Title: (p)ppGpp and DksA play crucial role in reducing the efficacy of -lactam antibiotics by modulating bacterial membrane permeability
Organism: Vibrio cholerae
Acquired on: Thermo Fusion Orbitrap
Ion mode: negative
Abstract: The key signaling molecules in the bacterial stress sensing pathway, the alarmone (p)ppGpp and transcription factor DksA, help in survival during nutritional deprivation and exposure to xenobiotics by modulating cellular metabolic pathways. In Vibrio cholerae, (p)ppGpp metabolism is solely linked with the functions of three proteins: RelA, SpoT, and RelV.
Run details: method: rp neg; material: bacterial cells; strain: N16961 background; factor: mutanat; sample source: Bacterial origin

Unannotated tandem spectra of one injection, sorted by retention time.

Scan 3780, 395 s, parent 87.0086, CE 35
67.3495   100%, 52.6581   97%, 63.3580   85%

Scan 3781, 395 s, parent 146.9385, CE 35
61.9881   100%

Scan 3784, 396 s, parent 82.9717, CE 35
53.0314   100%, 60.0855   87%

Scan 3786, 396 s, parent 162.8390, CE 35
162.8387   100%, 61.9879   85%, 118.9919   37%, 91.0547   35%, 105.0862   34%, 112.0278   33%

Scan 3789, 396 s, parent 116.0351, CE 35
99.9253   100%, 92.9768   35%, 66.0667   31%

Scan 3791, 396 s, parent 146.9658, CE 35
61.9881   100%

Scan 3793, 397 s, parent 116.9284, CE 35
99.9255   100%, 116.9283   72%, 73.0292   24%, 59.0136   5%, 76.0827   5%

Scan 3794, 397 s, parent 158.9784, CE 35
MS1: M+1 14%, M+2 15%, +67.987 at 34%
102.9885   100%, 130.9833   60%, 68.9953   20%, 147.7921   14%, 63.6983   11%, 56.7056   11%, 123.6922   11%, 56.3255   10%, 115.2493   10%, 63.2969   10%

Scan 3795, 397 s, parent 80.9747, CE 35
73.1995   100%, 77.4834   98%, 65.5163   98%, 56.8796   97%, 67.1203   95%, 56.1130   94%, 50.7436   94%, 77.0035   90%, 76.0226   87%

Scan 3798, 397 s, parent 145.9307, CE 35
61.9879   100%, 52.8984   27%, 63.9713   26%, 96.1185   26%, 86.1102   25%, 120.9827   25%

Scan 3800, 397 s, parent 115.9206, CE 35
99.9254   100%, 115.9203   88%, 58.3982   40%, 100.7429   38%, 56.2898   36%, 56.9490   36%, 59.7820   36%, 85.1361   35%, 52.5281   34%

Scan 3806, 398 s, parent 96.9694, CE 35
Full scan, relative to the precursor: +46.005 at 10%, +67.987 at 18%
78.9587   100%, 79.9571   52%, 55.9153   10%, 81.0325   9%, 90.0990   8%

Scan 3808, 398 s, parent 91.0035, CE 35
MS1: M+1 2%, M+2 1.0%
53.3857   100%, 60.7258   90%, 55.2744   83%, 56.2386   80%, 52.5218   76%

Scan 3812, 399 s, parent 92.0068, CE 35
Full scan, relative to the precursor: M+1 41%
63.9380   100%, 61.5533   98%

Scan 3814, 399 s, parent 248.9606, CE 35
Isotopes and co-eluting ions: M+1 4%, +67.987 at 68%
112.9854   100%, 92.9196   11%, 136.9089   10%, 194.0672   8%, 170.1267   8%, 149.1171   8%, 170.8162   8%, 165.8150   7%, 195.0252   7%, 95.8551   7%

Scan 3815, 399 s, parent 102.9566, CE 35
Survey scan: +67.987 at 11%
76.5604   100%, 60.4696   95%, 86.2162   91%, 78.9666   85%, 101.3357   84%, 100.3375   81%

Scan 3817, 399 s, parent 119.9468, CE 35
61.9881   100%, 68.5680   8%, 51.8591   7%, 55.3137   6%, 68.6511   6%, 63.7274   6%, 66.0703   6%, 64.0088   6%, 108.3060   6%

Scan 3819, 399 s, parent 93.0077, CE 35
74.5494   100%, 84.4953   98%, 52.7005   96%, 52.6549   94%, 69.2893   93%, 90.8965   89%, 81.9213   86%

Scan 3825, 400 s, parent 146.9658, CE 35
61.9881   100%

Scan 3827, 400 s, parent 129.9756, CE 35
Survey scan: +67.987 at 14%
61.9881   100%, 55.8794   1%, 88.0106   1%, 73.2303   1%, 83.5424   1%

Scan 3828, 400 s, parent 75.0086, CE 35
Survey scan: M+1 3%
75.0086   100%, 59.3193   21%, 52.4033   20%

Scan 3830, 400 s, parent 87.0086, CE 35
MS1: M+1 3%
83.8027   100%, 59.4856   92%, 58.0692   82%

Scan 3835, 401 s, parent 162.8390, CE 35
162.8385   100%, 118.9921   77%, 61.9880   60%, 91.0548   56%, 135.0448   45%, 84.1107   40%

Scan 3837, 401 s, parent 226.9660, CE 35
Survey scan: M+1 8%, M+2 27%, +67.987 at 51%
130.9834   100%, 142.9924   97%, 92.9953   78%, 158.9780   57%, 162.9987   48%, 102.9883   30%, 61.9880   29%, 179.0881   21%, 100.9644   20%, 64.0704   20%

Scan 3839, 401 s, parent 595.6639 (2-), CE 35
595.6641   100%, 78.9586   34%, 305.0177   15%, 61.9879   15%, 571.5499   15%, 814.9771   14%, 189.7483   14%, 484.2661   13%, 129.9755   13%, 111.0197   13%

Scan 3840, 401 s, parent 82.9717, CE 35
73.7471   100%, 75.0538   98%, 60.4532   97%

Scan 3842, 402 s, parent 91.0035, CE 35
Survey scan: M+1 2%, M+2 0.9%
60.4341   100%, 78.3034   91%, 57.0286   87%, 88.5879   85%

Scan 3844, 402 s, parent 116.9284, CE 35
99.9255   100%, 116.9283   76%, 73.0290   21%, 59.0134   7%, 59.9268   5%

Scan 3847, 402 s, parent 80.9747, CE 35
63.8807   100%, 50.0949   88%

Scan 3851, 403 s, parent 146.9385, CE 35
61.9881   100%

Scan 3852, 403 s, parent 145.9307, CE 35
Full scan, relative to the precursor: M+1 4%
61.9880   100%, 101.9333   64%, 55.2764   51%, 134.2147   49%, 60.6677   47%, 130.4710   47%, 130.7943   46%, 54.4605   46%, 130.4261   46%, 70.4530   45%

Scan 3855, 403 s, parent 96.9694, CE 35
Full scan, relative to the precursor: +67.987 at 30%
78.9587   100%, 79.9571   45%, 54.0025   9%

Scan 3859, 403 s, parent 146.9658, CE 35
61.9881   100%

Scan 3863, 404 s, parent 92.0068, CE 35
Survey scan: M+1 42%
74.2762   100%, 89.4264   99%, 69.8792   97%, 54.4833   94%, 51.7952   92%

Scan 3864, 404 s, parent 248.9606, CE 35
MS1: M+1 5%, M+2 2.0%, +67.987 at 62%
112.9853   100%, 92.9196   12%, 136.9095   8%, 85.0503   7%, 180.8988   6%, 242.2306   6%, 85.9483   6%, 159.0640   6%, 106.0433   5%, 78.0190   5%

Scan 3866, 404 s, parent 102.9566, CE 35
68.9181   100%, 84.2617   98%, 54.9689   86%

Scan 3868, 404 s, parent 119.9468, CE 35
61.9881   100%, 95.0896   9%, 66.9956   8%, 75.0226   8%, 87.0793   7%

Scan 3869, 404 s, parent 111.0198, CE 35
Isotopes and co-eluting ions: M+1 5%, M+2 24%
111.0196   100%, 88.4387   87%, 85.4284   87%, 100.0813   83%, 77.4333   82%, 56.5620   78%, 59.5054   77%, 88.7947   75%, 81.7196   75%, 83.5267   74%

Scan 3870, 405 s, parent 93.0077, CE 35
68.8810   100%, 73.0135   85%, 77.1120   84%, 54.0657   81%

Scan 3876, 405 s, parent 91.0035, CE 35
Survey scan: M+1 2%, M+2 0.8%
64.7281   100%, 54.3614   97%, 50.7511   97%, 80.7621   96%, 58.0708   86%

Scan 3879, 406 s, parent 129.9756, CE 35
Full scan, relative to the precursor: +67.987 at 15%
61.9881   100%, 113.1371   1%, 101.9189   1%, 55.9569   1%, 64.8902   1%, 123.1203   1%, 50.9245   1%

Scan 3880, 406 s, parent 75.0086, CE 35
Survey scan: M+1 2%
75.0083   100%, 53.8002   22%, 53.0211   21%, 61.0450   20%, 56.5303   19%

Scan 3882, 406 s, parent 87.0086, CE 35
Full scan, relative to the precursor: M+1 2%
87.0084   100%, 61.0436   78%, 73.0657   64%, 68.9543   60%

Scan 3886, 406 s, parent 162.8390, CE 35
162.8391   100%, 99.3651   63%, 71.3980   63%, 73.6091   62%, 65.2321   60%, 74.4144   60%, 150.0224   57%

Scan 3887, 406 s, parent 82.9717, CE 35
68.8172   100%, 69.6625   86%, 63.4612   78%, 60.7347   76%, 50.5845   74%

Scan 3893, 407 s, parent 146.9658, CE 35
61.9881   100%

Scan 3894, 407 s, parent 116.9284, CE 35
99.9255   100%, 116.9282   77%, 73.0291   22%, 50.5037   5%, 84.3180   5%, 111.7811   5%, 72.7976   5%, 74.5459   4%

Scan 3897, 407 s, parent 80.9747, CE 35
53.6051   100%, 53.0993   96%, 78.3025   92%, 53.3814   89%

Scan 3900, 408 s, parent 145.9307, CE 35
61.9880   100%, 76.9708   18%, 71.8845   17%, 76.9798   16%, 89.1143   16%

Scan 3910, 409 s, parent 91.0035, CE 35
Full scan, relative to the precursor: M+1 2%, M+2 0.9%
60.6979   100%, 69.3046   99%, 53.8646   95%, 60.5174   92%, 88.4570   92%

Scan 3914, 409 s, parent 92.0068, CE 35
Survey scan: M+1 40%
88.0932   100%, 71.9333   93%, 61.0719   82%

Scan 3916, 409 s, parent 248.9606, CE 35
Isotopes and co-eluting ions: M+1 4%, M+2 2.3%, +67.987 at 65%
112.9853   100%, 92.9196   10%, 136.9095   8%, 109.8985   5%, 85.0753   5%, 222.1423   5%

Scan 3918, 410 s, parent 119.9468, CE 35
61.9881   100%, 115.0994   7%, 89.8611   7%, 64.9767   7%, 64.9787   6%

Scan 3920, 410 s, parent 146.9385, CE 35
61.9881   100%

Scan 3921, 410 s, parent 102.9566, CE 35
65.0834   100%, 53.9949   96%, 72.0993   94%, 57.3012   90%, 74.5846   89%, 51.8654   87%, 79.6069   83%, 85.3270   81%, 51.8398   81%

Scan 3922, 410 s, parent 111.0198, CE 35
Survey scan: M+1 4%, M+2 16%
99.9275   100%, 88.9844   98%, 64.9329   93%, 100.8246   85%

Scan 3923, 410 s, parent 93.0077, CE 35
62.6189   100%

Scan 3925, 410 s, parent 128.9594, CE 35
98.9386   100%, 64.9648   85%, 64.0251   78%, 108.1385   72%

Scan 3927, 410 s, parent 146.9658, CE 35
61.9881   100%

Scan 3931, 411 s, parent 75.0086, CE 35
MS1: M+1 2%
75.0085   100%, 50.8524   18%, 55.1250   18%, 71.5024   16%

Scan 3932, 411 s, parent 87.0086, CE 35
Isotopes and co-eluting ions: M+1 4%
87.0085   100%, 61.9759   48%, 63.9183   45%, 68.9773   45%, 60.0254   44%, 76.0730   44%, 53.9096   44%, 78.0115   44%, 76.0464   43%, 74.9118   40%

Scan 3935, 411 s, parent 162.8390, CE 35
61.9880   100%, 162.8384   71%, 87.7425   55%, 54.3284   46%, 70.1522   45%, 50.8905   44%, 59.6359   42%, 59.4498   41%

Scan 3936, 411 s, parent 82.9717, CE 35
69.5951   100%, 58.3019   92%, 73.5969   85%, 76.0499   82%, 57.0839   78%, 58.7698   76%, 57.8307   74%, 70.0596   73%

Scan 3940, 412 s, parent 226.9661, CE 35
130.9833   100%, 142.9923   93%, 162.9985   63%, 92.9954   60%, 158.9779   54%, 102.9884   51%, 185.0233   23%, 86.9932   22%, 54.0297   20%, 141.0205   20%

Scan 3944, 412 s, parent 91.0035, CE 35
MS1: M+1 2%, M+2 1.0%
59.7175   100%, 74.6003   90%, 74.8955   90%, 75.7362   86%, 67.8414   82%

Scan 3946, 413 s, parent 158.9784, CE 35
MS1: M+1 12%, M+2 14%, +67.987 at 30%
102.9884   100%, 130.9835   63%, 68.9953   16%, 156.1664   10%

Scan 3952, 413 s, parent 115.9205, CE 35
99.9255   100%, 115.9203   81%, 53.1715   54%, 89.1389   51%, 54.5980   48%, 51.8767   47%

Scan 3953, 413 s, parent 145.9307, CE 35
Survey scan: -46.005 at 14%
61.9879   100%, 77.1229   32%, 50.1747   29%, 137.6698   28%, 65.1065   27%, 57.4296   27%, 53.0711   26%, 54.0706   26%

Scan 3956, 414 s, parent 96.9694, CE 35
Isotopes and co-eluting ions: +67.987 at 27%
78.9588   100%, 79.9569   33%, 52.0626   10%

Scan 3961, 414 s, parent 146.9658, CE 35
61.9881   100%

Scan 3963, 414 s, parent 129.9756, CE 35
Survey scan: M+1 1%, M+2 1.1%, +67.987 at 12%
61.9881   100%, 60.8705   1%, 54.3590   1%, 54.2147   1%, 113.7188   1%, 100.7347   1%, 100.9253   1%, 72.4026   1%, 85.7741   1%

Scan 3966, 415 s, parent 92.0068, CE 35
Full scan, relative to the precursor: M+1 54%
72.8041   100%, 64.2415   98%, 60.1769   96%, 87.3653   92%, 82.0058   92%, 58.6354   90%, 87.4320   86%, 67.9792   84%, 78.4849   83%, 54.0077   82%

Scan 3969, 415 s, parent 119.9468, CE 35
61.9881   100%, 52.4882   8%, 107.5302   8%, 96.1943   7%, 51.9233   7%, 83.4195   6%, 94.2881   6%

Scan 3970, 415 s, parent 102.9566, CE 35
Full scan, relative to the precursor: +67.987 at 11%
60.6789   100%, 51.3532   100%, 58.9284   100%, 59.0135   99%, 94.8022   99%, 70.4407   97%, 58.3568   92%, 54.3221   88%, 68.9890   86%

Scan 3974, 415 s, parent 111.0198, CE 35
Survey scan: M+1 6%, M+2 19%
111.0195   100%, 86.1257   73%, 75.2578   66%, 78.6427   65%

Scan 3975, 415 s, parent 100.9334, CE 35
51.8340   100%, 58.2319   92%, 79.9120   87%, 97.3249   83%, 80.0648   80%

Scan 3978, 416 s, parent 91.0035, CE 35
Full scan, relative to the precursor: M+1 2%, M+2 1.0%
73.6005   100%, 56.5285   96%, 69.1770   96%

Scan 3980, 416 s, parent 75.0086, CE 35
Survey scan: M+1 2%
75.0085   100%, 65.4949   21%, 72.3382   21%, 57.1319   19%

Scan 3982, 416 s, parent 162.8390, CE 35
162.8386   100%, 61.9880   97%, 118.9921   59%, 126.0549   53%, 76.9182   51%, 130.0412   47%

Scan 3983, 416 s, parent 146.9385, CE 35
61.9881   100%

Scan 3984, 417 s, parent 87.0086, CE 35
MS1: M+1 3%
87.0084   100%, 75.7152   83%, 64.6574   77%, 51.9528   77%, 68.1133   76%, 66.9259   75%, 66.7309   71%

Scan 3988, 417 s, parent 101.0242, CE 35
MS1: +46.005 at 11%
52.2242   100%, 75.4709   89%

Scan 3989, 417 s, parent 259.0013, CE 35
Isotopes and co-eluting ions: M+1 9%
102.9484   100%, 146.9382   75%, 154.9922   37%, 174.9984   32%, 58.9585   25%, 221.8426   17%, 174.9558   12%, 199.9827   11%, 146.9601   11%, 188.0056   11%

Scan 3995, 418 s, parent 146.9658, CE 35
61.9881   100%

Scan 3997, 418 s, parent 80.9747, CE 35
55.8966   100%, 76.9298   93%, 77.0825   91%, 71.0543   90%, 57.9814   89%, 63.9865   88%, 58.0241   87%, 68.0536   86%, 62.9886   85%, 51.9597   85%

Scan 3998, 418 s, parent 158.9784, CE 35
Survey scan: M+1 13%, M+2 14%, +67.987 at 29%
102.9884   100%, 130.9834   83%, 68.9953   18%, 55.9996   12%, 97.0651   11%

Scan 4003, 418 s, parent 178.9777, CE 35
90.9977   100%, 134.9874   89%, 113.0089   29%, 64.0052   26%

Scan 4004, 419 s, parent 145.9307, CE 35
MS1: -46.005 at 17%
61.9879   100%, 80.9950   39%, 78.9026   31%, 73.0633   31%

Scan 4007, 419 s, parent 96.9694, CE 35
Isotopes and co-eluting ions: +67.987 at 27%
78.9588   100%, 79.9569   40%, 94.7660   14%, 82.4503   12%, 85.7293   12%, 77.1462   10%, 56.2743   10%, 70.7760   10%, 67.1234   9%, 64.5114   9%

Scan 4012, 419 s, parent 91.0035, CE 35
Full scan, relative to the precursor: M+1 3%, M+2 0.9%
69.2701   100%, 70.6110   94%, 56.0212   94%, 59.3509   93%, 75.3776   92%

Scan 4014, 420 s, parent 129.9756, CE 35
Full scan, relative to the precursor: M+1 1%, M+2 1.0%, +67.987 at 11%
61.9881   100%, 88.0400   1%, 73.2421   1%, 64.5502   1%, 68.9085   1%, 86.2549   1%, 62.5054   1%, 78.4394   1%, 93.4974   1%

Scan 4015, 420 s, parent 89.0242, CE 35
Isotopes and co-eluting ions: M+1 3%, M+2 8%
89.0241   100%, 78.5898   17%, 64.3371   15%, 64.1933   14%

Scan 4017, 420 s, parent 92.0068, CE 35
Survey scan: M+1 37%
55.9589   100%, 82.6815   97%, 57.0211   93%, 62.4974   93%, 72.7910   92%, 68.4133   89%, 62.4993   88%

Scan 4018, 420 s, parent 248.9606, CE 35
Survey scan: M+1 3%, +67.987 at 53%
112.9853   100%, 92.9195   8%, 136.9093   8%, 170.9665   6%, 198.0615   6%, 66.9092   5%, 88.0468   5%, 50.0636   5%

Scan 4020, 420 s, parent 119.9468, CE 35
61.9881   100%, 110.6697   6%, 84.1838   6%, 101.0597   6%, 95.1832   6%, 50.8773   6%, 87.5906   6%, 51.3859   6%, 97.4683   6%, 78.9241   5%

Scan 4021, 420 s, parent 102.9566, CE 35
93.0715   100%, 79.1113   100%, 59.0516   88%, 94.1309   88%

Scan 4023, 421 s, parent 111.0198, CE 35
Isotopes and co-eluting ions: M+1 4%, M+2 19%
111.0196   100%, 68.4684   69%, 107.6177   64%, 70.8610   62%, 72.6553   62%, 51.8272   60%, 71.3603   56%, 93.3850   54%, 80.4441   52%, 53.7947   51%

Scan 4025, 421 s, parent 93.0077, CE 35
50.5655   100%, 85.2104   99%, 57.5130   92%, 74.4314   89%, 55.4042   87%, 55.2892   87%, 50.7122   85%, 84.3534   83%, 68.1489   82%

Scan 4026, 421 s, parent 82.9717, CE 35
75.7587   100%, 53.5616   97%, 70.5004   96%, 80.6463   93%, 66.9300   93%, 67.3045   81%

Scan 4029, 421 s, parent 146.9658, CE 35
61.9881   100%
